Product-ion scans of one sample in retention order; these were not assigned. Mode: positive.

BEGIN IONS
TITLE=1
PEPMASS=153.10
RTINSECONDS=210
95.1322 5
96.9963 3
106.9968 9
109.0533 10
111.9551 3
124.9583 21
134.8516 100
135.9978 71
137.8959 4
END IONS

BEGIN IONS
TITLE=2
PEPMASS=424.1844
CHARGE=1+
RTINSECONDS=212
160.1699 6
163.1302 7
216.9651 7
238.9654 5
279.0471 72
293.2502 6
299.1857 5
308.9242 5
344.8436 12
361.1396 11
363.1910 5
375.0632 6
379.0495 15
380.2911 6
381.1942 23
382.0389 6
389.1114 19
389.9898 16
392.9427 13
396.8544 15
407.0376 100
408.1125 27
END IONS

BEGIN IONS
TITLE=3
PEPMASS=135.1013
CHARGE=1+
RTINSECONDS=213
59.0477 4
73.0024 36
76.9582 3
89.0293 55
107.0797 10
116.9781 100
END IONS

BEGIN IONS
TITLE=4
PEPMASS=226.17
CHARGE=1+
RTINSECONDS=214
126.0574 7
141.9242 3
145.1128 4
148.0838 5
156.1109 4
164.0106 28
166.0253 5
170.0385 18
178.0049 4
179.9998 13
184.0142 29
190.0013 28
198.0222 8
207.9714 100
209.0260 8
END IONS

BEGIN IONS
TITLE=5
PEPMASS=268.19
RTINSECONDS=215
86.0226 8
86.9424 4
89.9539 6
106.8782 18
116.9214 11
124.0419 9
124.9387 7
129.0052 3
181.9130 36
182.9411 100
191.9772 3
204.0497 5
204.8928 7
207.9538 5
208.9539 18
210.0576 28
221.9146 6
231.8447 7
236.0894 4
239.9887 6
249.9368 46
251.1345 10
END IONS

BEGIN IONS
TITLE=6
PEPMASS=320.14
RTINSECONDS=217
178.0957 5
188.0234 7
261.0566 20
262.0461 100
267.0404 4
278.1985 4
284.9293 11
302.1009 16
302.8322 18
END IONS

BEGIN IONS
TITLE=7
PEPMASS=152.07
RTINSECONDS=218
109.9541 4
121.9946 16
134.0022 18
134.9261 100
END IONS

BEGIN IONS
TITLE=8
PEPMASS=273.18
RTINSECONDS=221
102.0647 3
121.0477 15
149.0268 6
149.9227 13
166.9497 6
192.8855 14
195.9946 100
213.0500 9
231.0327 50
238.0260 7
244.9738 3
254.9761 19
END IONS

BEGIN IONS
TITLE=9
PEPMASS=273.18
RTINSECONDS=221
53.9853 3
71.0176 3
102.1211 6
121.1382 23
149.0899 20
150.0957 31
167.0670 27
196.1016 100
231.1386 31
246.9369 3
255.1738 8
END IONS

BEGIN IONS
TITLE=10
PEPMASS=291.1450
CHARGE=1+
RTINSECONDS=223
122.9162 49
180.9642 9
229.9716 100
246.9914 6
257.9880 32
261.0378 46
273.0144 10
274.9475 19
276.0544 20
END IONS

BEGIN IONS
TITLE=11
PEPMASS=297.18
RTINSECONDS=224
122.8850 60
132.9777 10
146.9895 11
163.0925 6
174.9613 7
176.9843 11
186.9597 9
190.9288 20
195.0612 6
207.0661 5
231.8171 6
233.0091 11
234.0591 100
235.0420 11
250.9400 44
252.0761 7
260.9430 36
262.0276 92
278.9490 90
280.0185 20
281.0654 6
282.0091 24
END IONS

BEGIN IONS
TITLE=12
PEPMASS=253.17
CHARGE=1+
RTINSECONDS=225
88.8744 19
133.0169 11
146.8587 3
150.9719 4
166.9367 3
170.9879 4
177.0026 32
179.1464 5
180.1205 5
188.9483 4
191.0863 5
192.9596 7
195.0006 19
196.9031 9
207.0300 23
207.9842 4
208.8903 8
217.0168 10
221.0159 7
224.9058 4
234.9794 100
235.9582 9
END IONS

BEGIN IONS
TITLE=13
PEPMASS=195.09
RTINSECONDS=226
79.1084 4
88.8860 36
106.9302 4
109.9413 6
120.9065 3
133.0570 17
135.0866 7
137.8791 100
148.9529 14
150.8939 29
152.0407 15
152.8397 22
163.1110 13
165.1212 3
167.0246 23
177.0461 85
177.9655 8
END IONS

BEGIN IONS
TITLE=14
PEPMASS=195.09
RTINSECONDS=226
53.0361 8
62.9017 6
92.8735 6
110.0709 12
114.1230 7
138.0659 100
149.1905 7
151.8484 7
160.8750 7
END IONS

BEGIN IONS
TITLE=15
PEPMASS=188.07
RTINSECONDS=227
100.9546 5
117.0562 5
122.9901 8
145.9208 28
153.0800 6
155.9728 26
159.1405 3
160.0378 5
169.8751 100
171.0092 25
END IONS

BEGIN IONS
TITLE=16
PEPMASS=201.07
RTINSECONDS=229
94.9912 4
108.9988 4
110.9539 6
120.8845 3
126.8357 11
128.9821 4
136.9492 4
137.8616 7
138.8507 10
141.0229 9
144.9027 7
151.0352 4
155.0015 20
155.9245 28
157.0351 17
158.9530 31
164.9824 17
171.8319 4
173.0361 24
182.9698 100
184.0025 76
186.0399 6
END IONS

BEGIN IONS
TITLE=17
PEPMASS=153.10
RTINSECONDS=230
82.9588 22
84.0710 12
92.8852 10
95.0133 4
107.0333 5
108.9051 17
109.9008 12
110.9733 21
116.9903 3
117.9631 3
120.8775 4
122.8428 4
125.1073 25
125.8409 4
134.9531 100
135.9882 60
END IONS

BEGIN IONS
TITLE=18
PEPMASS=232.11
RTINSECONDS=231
158.9654 6
172.9189 22
173.9990 3
186.9607 9
203.9444 74
213.9768 100
214.9514 68
END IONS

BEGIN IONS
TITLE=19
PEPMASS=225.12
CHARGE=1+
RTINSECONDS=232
97.9629 4
139.9101 100
160.9399 4
165.0290 4
168.8890 5
178.9665 10
181.0885 4
182.9378 11
189.0393 5
192.8684 41
196.9628 12
206.9595 95
207.8694 11
END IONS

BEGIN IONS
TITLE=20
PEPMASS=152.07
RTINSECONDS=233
110.0085 12
123.9449 3
133.9646 14
134.9139 100
END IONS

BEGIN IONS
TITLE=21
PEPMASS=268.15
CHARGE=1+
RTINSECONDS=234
97.8936 7
115.9130 17
144.8739 25
164.8828 8
190.9183 100
207.9384 6
226.0206 48
233.1405 5
249.9376 34
250.9319 10
END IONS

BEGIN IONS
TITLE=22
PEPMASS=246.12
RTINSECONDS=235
71.9773 6
89.9241 23
117.9413 5
184.1080 4
201.9621 12
203.9759 15
217.9484 5
227.9454 100
END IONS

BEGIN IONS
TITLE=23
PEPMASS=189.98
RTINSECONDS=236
80.8794 11
121.8998 4
134.0410 3
144.0117 5
147.9102 3
161.9651 16
172.0167 56
172.8190 100
END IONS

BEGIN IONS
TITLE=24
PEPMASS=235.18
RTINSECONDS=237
85.9256 75
106.8814 5
119.8953 7
135.0169 12
138.0189 14
150.0284 15
165.0646 5
174.9889 8
177.1242 8
177.9054 14
178.9268 47
188.9898 20
190.0143 9
190.9366 30
191.9628 5
193.0347 17
199.1991 6
203.0445 5
206.9652 23
216.9402 100
217.9936 17
220.0396 7
END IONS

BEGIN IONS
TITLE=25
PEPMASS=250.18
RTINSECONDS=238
91.0016 15
136.0881 4
150.0654 8
157.9424 41
162.9755 4
164.1358 7
165.1113 12
174.1101 4
179.9912 7
188.0113 4
190.0166 5
192.0180 6
203.9842 34
205.0826 7
207.9364 7
213.9386 5
218.0074 7
220.0713 5
221.0495 5
221.9834 15
232.0573 100
232.9163 9
END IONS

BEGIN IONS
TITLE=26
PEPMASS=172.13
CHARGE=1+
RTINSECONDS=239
88.9750 4
97.9261 3
111.8936 7
126.0170 9
127.9815 7
143.9426 5
153.9060 100
154.8764 12
END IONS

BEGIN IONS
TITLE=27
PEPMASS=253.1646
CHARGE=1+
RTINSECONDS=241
89.0046 3
102.9794 11
133.0621 7
139.0782 7
146.9590 12
153.0323 6
170.9262 4
176.9700 5
184.9778 3
193.0163 9
197.0470 9
206.9851 21
208.0695 4
209.0608 3
210.0023 9
211.0634 9
217.0015 13
220.9993 6
225.0762 7
234.9596 100
235.9962 11
END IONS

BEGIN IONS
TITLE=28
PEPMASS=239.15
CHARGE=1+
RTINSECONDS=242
100.0043 5
132.9160 40
136.9142 5
138.9982 8
140.0861 5
143.9125 37
150.9012 7
152.9897 10
153.9924 3
174.7836 5
176.9213 9
181.9506 8
192.8810 17
194.9119 6
196.0145 6
197.0471 8
203.0429 8
203.9873 3
210.8576 18
220.9405 100
222.0745 13
END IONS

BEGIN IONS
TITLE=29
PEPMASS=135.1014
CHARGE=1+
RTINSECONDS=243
59.0318 32
73.0041 79
89.0378 34
92.9555 13
106.9490 60
117.0268 100
END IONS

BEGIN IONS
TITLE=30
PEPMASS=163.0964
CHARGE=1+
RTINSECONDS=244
70.0373 5
91.0918 10
103.0203 16
106.0639 11
108.8713 16
118.8674 31
120.9538 16
122.0478 20
122.8992 27
123.9537 100
132.8734 42
136.9607 70
138.0000 3
146.9470 82
147.9071 11
END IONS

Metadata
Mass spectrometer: LTQ Orbitrap XL
Preparation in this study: LC-HRMS/MS on LTQ Orbitrap XL, positive electrospray ionization mode.
Study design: Non-target screening of polar organic contaminants in Swiss wastewater effluent using high resolution MS/MS.
This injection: method: positive mode, LTQ Orbitrap XL; material: wastewater effluent
Dataset: Characterising Swiss Wastewater with HR-MS/MS 2014
Repository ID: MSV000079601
